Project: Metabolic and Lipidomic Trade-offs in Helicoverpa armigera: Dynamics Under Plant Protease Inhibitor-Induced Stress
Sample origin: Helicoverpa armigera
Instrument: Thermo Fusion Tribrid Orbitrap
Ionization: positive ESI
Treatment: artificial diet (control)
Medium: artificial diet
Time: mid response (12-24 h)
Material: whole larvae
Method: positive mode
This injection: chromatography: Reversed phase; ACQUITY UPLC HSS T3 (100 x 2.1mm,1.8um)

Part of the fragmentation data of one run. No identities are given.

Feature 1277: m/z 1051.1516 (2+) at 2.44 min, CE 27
mz = 104.1064 | abundance = 0.696
mz = 173.4955 | abundance = 0.217
mz = 173.5050 | abundance = 0.192
mz = 184.0721 | abundance = 1.000
mz = 198.0879 | abundance = 0.189
mz = 483.2447 | abundance = 0.490
mz = 502.3245 | abundance = 0.143
mz = 520.3354 | abundance = 0.596
mz = 542.3180 | abundance = 0.943
mz = 1051.1488 | abundance = 0.155

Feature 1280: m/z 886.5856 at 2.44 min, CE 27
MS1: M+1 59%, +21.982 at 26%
mz = 95.0847 | abundance = 0.012
mz = 263.2351 | abundance = 0.017
mz = 306.2769 | abundance = 0.015
mz = 337.2712 | abundance = 1.000
mz = 460.2788 | abundance = 0.011
mz = 478.2891 | abundance = 0.011

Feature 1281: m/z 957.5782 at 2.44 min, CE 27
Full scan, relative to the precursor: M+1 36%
mz = 251.8796 | abundance = 0.020
mz = 258.7295 | abundance = 0.020
mz = 306.2776 | abundance = 0.021
mz = 337.2713 | abundance = 1.000
mz = 338.2748 | abundance = 0.919
mz = 339.2776 | abundance = 0.464
mz = 405.6895 | abundance = 0.032
mz = 461.2824 | abundance = 0.027
mz = 862.5201 | abundance = 0.019
mz = 921.8685 | abundance = 0.021

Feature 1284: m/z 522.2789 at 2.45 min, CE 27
mz = 86.0960 | abundance = 0.027
mz = 104.1065 | abundance = 0.146
mz = 105.1098 | abundance = 0.048
mz = 184.0724 | abundance = 1.000
mz = 185.0755 | abundance = 0.406
mz = 186.0765 | abundance = 0.283
mz = 337.2716 | abundance = 0.018
mz = 504.3325 | abundance = 0.060

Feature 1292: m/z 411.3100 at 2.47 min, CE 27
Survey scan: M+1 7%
mz = 83.0599 | abundance = 0.129
mz = 84.0440 | abundance = 0.198
mz = 101.0704 | abundance = 0.117
mz = 129.0651 | abundance = 0.518
mz = 130.0491 | abundance = 1.000
mz = 130.0683 | abundance = 0.245
mz = 131.0524 | abundance = 0.511
mz = 132.0531 | abundance = 0.269
mz = 147.0755 | abundance = 0.450
mz = 148.0787 | abundance = 0.243

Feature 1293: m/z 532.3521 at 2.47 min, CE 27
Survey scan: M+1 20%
mz = 104.1062 | abundance = 0.033
mz = 184.0719 | abundance = 0.032
mz = 319.1068 | abundance = 0.077
mz = 375.1291 | abundance = 0.018
mz = 375.1693 | abundance = 1.000
mz = 431.2315 | abundance = 0.700
mz = 471.1559 | abundance = 0.019
mz = 487.2936 | abundance = 0.267
mz = 487.3318 | abundance = 0.020
mz = 532.3510 | abundance = 0.127

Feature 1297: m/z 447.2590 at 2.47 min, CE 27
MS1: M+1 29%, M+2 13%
mz = 91.0567 | abundance = 0.220
mz = 167.0545 | abundance = 0.115
mz = 169.0509 | abundance = 0.087
mz = 343.0139 | abundance = 0.089
mz = 344.2235 | abundance = 0.930
mz = 361.0232 | abundance = 0.659
mz = 362.2340 | abundance = 0.937
mz = 386.2330 | abundance = 0.435
mz = 403.2593 | abundance = 0.121
mz = 447.2583 | abundance = 1.000

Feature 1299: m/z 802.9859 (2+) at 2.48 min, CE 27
mz = 86.0959 | abundance = 0.099
mz = 104.1064 | abundance = 0.595
mz = 146.9808 | abundance = 0.281
mz = 173.5037 | abundance = 0.065
mz = 337.2708 | abundance = 0.086
mz = 483.2447 | abundance = 0.992
mz = 484.2478 | abundance = 0.529
mz = 542.3179 | abundance = 1.000
mz = 543.3210 | abundance = 0.655
mz = 544.3251 | abundance = 0.111

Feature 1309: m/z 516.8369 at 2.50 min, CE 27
mz = 104.1063 | abundance = 0.254
mz = 179.9808 | abundance = 0.320
mz = 405.2267 | abundance = 0.172
mz = 405.2885 | abundance = 0.180
mz = 455.1849 | abundance = 0.746
mz = 456.1866 | abundance = 0.275
mz = 457.2291 | abundance = 0.545
mz = 473.1949 | abundance = 1.000
mz = 474.1996 | abundance = 0.382
mz = 493.3599 | abundance = 0.148

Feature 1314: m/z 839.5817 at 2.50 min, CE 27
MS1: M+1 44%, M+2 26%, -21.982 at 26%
mz = 104.1062 | abundance = 0.014
mz = 146.9808 | abundance = 0.012
mz = 169.0573 | abundance = 0.014
mz = 414.2589 | abundance = 0.034
mz = 431.2849 | abundance = 1.000
mz = 483.2452 | abundance = 0.019
mz = 484.2490 | abundance = 0.027
mz = 542.3173 | abundance = 0.016
mz = 543.3215 | abundance = 0.018

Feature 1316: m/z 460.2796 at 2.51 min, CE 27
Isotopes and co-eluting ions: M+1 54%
mz = 148.8186 | abundance = 0.535
mz = 148.8291 | abundance = 0.448
mz = 148.8401 | abundance = 1.000
mz = 148.8504 | abundance = 0.725
mz = 148.8619 | abundance = 0.547
mz = 148.8721 | abundance = 0.301
mz = 232.9271 | abundance = 0.322
mz = 263.2354 | abundance = 0.448
mz = 306.2764 | abundance = 0.490
mz = 333.7382 | abundance = 0.323

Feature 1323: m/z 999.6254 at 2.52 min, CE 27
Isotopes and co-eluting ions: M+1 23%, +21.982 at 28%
mz = 104.1064 | abundance = 0.337
mz = 184.0721 | abundance = 1.000
mz = 185.0755 | abundance = 0.189
mz = 186.0763 | abundance = 0.061
mz = 502.3255 | abundance = 0.058
mz = 503.3291 | abundance = 0.068
mz = 520.3363 | abundance = 0.199
mz = 521.3396 | abundance = 0.321
mz = 522.2529 | abundance = 0.151
mz = 522.3422 | abundance = 0.203

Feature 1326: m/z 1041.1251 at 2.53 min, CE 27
mz = 104.1065 | abundance = 0.313
mz = 105.1098 | abundance = 0.030
mz = 184.0721 | abundance = 1.000
mz = 185.0756 | abundance = 0.108
mz = 483.2451 | abundance = 0.048
mz = 502.3260 | abundance = 0.074
mz = 503.3294 | abundance = 0.074
mz = 520.3365 | abundance = 0.317
mz = 521.3397 | abundance = 0.314
mz = 542.3182 | abundance = 0.034

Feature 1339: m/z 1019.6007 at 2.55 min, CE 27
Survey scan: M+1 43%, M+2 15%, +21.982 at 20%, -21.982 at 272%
mz = 86.0960 | abundance = 0.045
mz = 104.1064 | abundance = 0.476
mz = 146.9808 | abundance = 0.169
mz = 184.0720 | abundance = 0.059
mz = 337.2713 | abundance = 0.066
mz = 359.2523 | abundance = 0.029
mz = 483.2448 | abundance = 1.000
mz = 520.3368 | abundance = 0.019
mz = 542.3181 | abundance = 0.700
mz = 543.3220 | abundance = 0.011

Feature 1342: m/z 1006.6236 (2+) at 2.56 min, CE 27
mz = 104.1064 | abundance = 0.312
mz = 173.4963 | abundance = 0.056
mz = 173.5060 | abundance = 0.032
mz = 184.0721 | abundance = 0.784
mz = 483.2451 | abundance = 0.167
mz = 484.2475 | abundance = 0.033
mz = 502.3253 | abundance = 0.132
mz = 520.3362 | abundance = 1.000
mz = 542.3182 | abundance = 0.286
mz = 543.3211 | abundance = 0.031

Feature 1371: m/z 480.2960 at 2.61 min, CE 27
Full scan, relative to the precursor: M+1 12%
mz = 81.0695 | abundance = 0.033
mz = 95.0851 | abundance = 0.038
mz = 155.0092 | abundance = 0.018
mz = 263.2347 | abundance = 0.018
mz = 265.2415 | abundance = 0.021
mz = 306.2772 | abundance = 0.018
mz = 308.2930 | abundance = 0.416
mz = 337.2713 | abundance = 0.258
mz = 338.2747 | abundance = 0.211
mz = 339.2775 | abundance = 1.000

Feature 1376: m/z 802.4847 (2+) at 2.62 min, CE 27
mz = 86.0960 | abundance = 0.071
mz = 104.1064 | abundance = 0.541
mz = 146.9808 | abundance = 0.185
mz = 173.5034 | abundance = 0.032
mz = 337.2707 | abundance = 0.062
mz = 359.2529 | abundance = 0.030
mz = 483.2447 | abundance = 0.962
mz = 484.2481 | abundance = 0.193
mz = 542.3180 | abundance = 1.000
mz = 543.3212 | abundance = 0.233

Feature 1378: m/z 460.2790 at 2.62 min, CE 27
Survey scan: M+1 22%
mz = 77.8961 | abundance = 0.121
mz = 82.6484 | abundance = 0.144
mz = 101.2866 | abundance = 0.167
mz = 109.5747 | abundance = 0.143
mz = 155.0094 | abundance = 0.151
mz = 169.5340 | abundance = 0.162
mz = 173.4964 | abundance = 1.000
mz = 173.5056 | abundance = 0.464
mz = 234.8837 | abundance = 0.145
mz = 278.6237 | abundance = 0.169

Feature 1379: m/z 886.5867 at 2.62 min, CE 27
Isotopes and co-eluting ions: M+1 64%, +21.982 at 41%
mz = 104.1064 | abundance = 0.103
mz = 146.9806 | abundance = 0.071
mz = 263.2341 | abundance = 0.047
mz = 337.2713 | abundance = 1.000
mz = 407.3730 | abundance = 0.027
mz = 407.4022 | abundance = 0.031
mz = 460.2780 | abundance = 0.042
mz = 478.2898 | abundance = 0.029
mz = 483.2444 | abundance = 0.235
mz = 542.3171 | abundance = 0.166

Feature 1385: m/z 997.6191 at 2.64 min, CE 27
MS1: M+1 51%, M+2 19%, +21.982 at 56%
mz = 86.0960 | abundance = 0.025
mz = 104.1064 | abundance = 0.282
mz = 124.9991 | abundance = 0.014
mz = 184.0721 | abundance = 1.000
mz = 258.1082 | abundance = 0.010
mz = 483.2444 | abundance = 0.011
mz = 502.3258 | abundance = 0.132
mz = 520.3364 | abundance = 0.575

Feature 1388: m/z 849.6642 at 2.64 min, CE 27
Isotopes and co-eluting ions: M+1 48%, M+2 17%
mz = 86.0961 | abundance = 0.020
mz = 104.1064 | abundance = 0.274
mz = 184.0721 | abundance = 1.000
mz = 502.3257 | abundance = 0.119
mz = 520.3362 | abundance = 0.499

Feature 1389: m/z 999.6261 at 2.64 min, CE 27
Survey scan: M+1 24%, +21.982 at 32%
mz = 104.1064 | abundance = 0.238
mz = 184.0720 | abundance = 1.000
mz = 185.0756 | abundance = 0.210
mz = 461.2010 | abundance = 0.151
mz = 503.3301 | abundance = 0.057
mz = 504.3323 | abundance = 0.056
mz = 520.3359 | abundance = 0.170
mz = 521.3390 | abundance = 0.247
mz = 522.2529 | abundance = 0.466
mz = 522.3422 | abundance = 0.170

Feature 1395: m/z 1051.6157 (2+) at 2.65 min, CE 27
mz = 104.1064 | abundance = 0.512
mz = 146.9809 | abundance = 0.099
mz = 173.4982 | abundance = 0.191
mz = 184.0720 | abundance = 0.118
mz = 483.2445 | abundance = 0.581
mz = 484.2483 | abundance = 0.101
mz = 520.3375 | abundance = 0.182
mz = 542.3180 | abundance = 1.000
mz = 543.3223 | abundance = 0.217
mz = 1999.9171 | abundance = 0.070

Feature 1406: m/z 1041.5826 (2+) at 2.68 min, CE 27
mz = 104.1064 | abundance = 0.466
mz = 146.9807 | abundance = 0.093
mz = 173.4971 | abundance = 0.116
mz = 184.0721 | abundance = 0.422
mz = 483.2449 | abundance = 0.599
mz = 520.3361 | abundance = 0.198
mz = 521.3394 | abundance = 0.248
mz = 522.3429 | abundance = 0.142
mz = 542.3181 | abundance = 1.000
mz = 543.3204 | abundance = 0.069

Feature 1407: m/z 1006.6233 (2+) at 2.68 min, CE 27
mz = 104.1064 | abundance = 0.252
mz = 173.4987 | abundance = 0.251
mz = 184.0721 | abundance = 0.938
mz = 405.5400 | abundance = 0.028
mz = 405.5753 | abundance = 0.029
mz = 483.2457 | abundance = 0.071
mz = 502.3256 | abundance = 0.125
mz = 520.2913 | abundance = 0.040
mz = 520.3362 | abundance = 1.000
mz = 542.3192 | abundance = 0.110

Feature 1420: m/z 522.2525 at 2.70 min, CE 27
mz = 86.0960 | abundance = 0.031
mz = 104.1065 | abundance = 0.283
mz = 105.1098 | abundance = 0.087
mz = 184.0722 | abundance = 1.000
mz = 185.0757 | abundance = 0.398
mz = 186.0764 | abundance = 0.277
mz = 337.2715 | abundance = 0.049
mz = 461.2012 | abundance = 0.055
mz = 504.3322 | abundance = 0.097
mz = 522.2535 | abundance = 0.046

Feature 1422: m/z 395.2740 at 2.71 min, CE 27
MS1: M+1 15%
mz = 88.0386 | abundance = 0.006
mz = 173.5009 | abundance = 0.013
mz = 395.2739 | abundance = 1.000

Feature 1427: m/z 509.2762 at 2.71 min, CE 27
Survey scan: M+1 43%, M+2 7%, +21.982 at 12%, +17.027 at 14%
mz = 86.0959 | abundance = 0.005
mz = 104.1063 | abundance = 0.013
mz = 184.0720 | abundance = 0.293
mz = 185.0756 | abundance = 0.070
mz = 337.2722 | abundance = 0.011
mz = 453.2124 | abundance = 0.042
mz = 491.3286 | abundance = 0.009
mz = 509.2755 | abundance = 1.000

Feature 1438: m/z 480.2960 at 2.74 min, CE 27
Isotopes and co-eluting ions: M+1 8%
mz = 81.0694 | abundance = 0.028
mz = 83.0850 | abundance = 0.022
mz = 95.0852 | abundance = 0.035
mz = 109.1006 | abundance = 0.021
mz = 265.2416 | abundance = 0.018
mz = 308.2929 | abundance = 0.400
mz = 337.2713 | abundance = 0.256
mz = 337.2941 | abundance = 0.016
mz = 338.2749 | abundance = 0.194
mz = 339.2776 | abundance = 1.000

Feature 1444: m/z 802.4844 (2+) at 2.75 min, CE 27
mz = 86.0957 | abundance = 0.075
mz = 104.1064 | abundance = 0.451
mz = 146.9807 | abundance = 0.167
mz = 148.8390 | abundance = 0.081
mz = 148.8497 | abundance = 0.081
mz = 173.5018 | abundance = 0.118
mz = 483.2447 | abundance = 0.967
mz = 484.2473 | abundance = 0.187
mz = 542.3179 | abundance = 1.000
mz = 543.3207 | abundance = 0.218
